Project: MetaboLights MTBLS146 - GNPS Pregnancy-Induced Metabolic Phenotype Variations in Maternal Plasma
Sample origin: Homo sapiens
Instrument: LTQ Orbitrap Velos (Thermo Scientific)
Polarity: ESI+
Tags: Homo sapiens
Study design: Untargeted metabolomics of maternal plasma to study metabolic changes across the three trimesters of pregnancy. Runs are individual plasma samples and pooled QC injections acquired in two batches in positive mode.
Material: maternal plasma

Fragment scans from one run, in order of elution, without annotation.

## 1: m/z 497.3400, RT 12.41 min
mid (10 to 30%): [479.413]
high (30 to 70%): [184.096]
top (over 70%): [478.655]

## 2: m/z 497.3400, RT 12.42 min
low (up to 10%): [480.023]
mid (10 to 30%): [185.121]
top (over 70%): [479.371]

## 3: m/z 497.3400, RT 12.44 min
low (up to 10%): [185.039]
high (30 to 70%): [479.312; 184.068]
top (over 70%): [478.395]

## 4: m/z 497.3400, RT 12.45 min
low (up to 10%): [185.094]
top (over 70%): [479.373]

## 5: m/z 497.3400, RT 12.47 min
low (up to 10%): [185.132]
high (30 to 70%): [479.429]
top (over 70%): [478.680]

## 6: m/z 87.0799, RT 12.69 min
mid (10 to 30%): [69.166; 57.078]
top (over 70%): [55.030]

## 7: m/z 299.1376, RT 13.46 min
low (up to 10%): [285.171; 269.197; 256.177; 253.220; 241.181; 238.144; 227.156; 225.085; 212.095; 211.089; 198.092]
mid (10 to 30%): [284.177; 282.185; 281.228; 272.213; 257.167; 255.203; 254.168; 240.154; 239.166; 226.131]
top (over 70%): [271.207]

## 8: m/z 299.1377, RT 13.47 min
low (up to 10%): [285.179; 283.179; 270.221; 269.141; 258.159; 256.197; 253.237; 241.225; 238.167; 227.142; 225.161; 212.136; 211.140; 198.102; 197.100]
mid (10 to 30%): [284.182; 282.188; 281.228; 272.191; 257.190; 255.187; 254.163; 240.168; 239.144; 226.098]
top (over 70%): [271.195]

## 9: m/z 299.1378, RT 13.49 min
low (up to 10%): [285.221; 283.185; 281.269; 269.193; 256.269; 253.247; 241.214; 238.221; 227.201; 225.152; 212.178; 211.151; 198.130]
mid (10 to 30%): [284.218; 282.236; 272.225; 257.236; 255.245; 254.219; 240.181; 239.196; 226.197]
top (over 70%): [271.249]

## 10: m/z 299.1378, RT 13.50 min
low (up to 10%): [285.190; 283.203; 281.234; 269.228; 256.184; 253.174; 241.178; 238.161; 227.192; 225.125; 212.216; 211.124; 198.086]
mid (10 to 30%): [284.173; 282.180; 272.203; 257.196; 255.210; 254.185; 240.147; 239.189; 226.121]
top (over 70%): [271.204]

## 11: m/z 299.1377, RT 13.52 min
low (up to 10%): [285.175; 269.220; 256.227; 253.217; 241.242; 238.162; 227.129; 225.171; 212.134; 211.138; 198.208]
mid (10 to 30%): [284.187; 282.195; 281.240; 272.240; 257.200; 255.233; 254.234; 240.201; 239.180; 226.140]
top (over 70%): [271.220]

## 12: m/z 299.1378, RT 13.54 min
low (up to 10%): [285.230; 281.226; 269.168; 256.212; 253.209; 238.138; 227.138; 225.099; 212.112; 211.161; 198.175]
mid (10 to 30%): [284.186; 282.161; 272.180; 257.178; 255.207; 254.146; 240.152; 239.129; 226.114]
top (over 70%): [271.181]
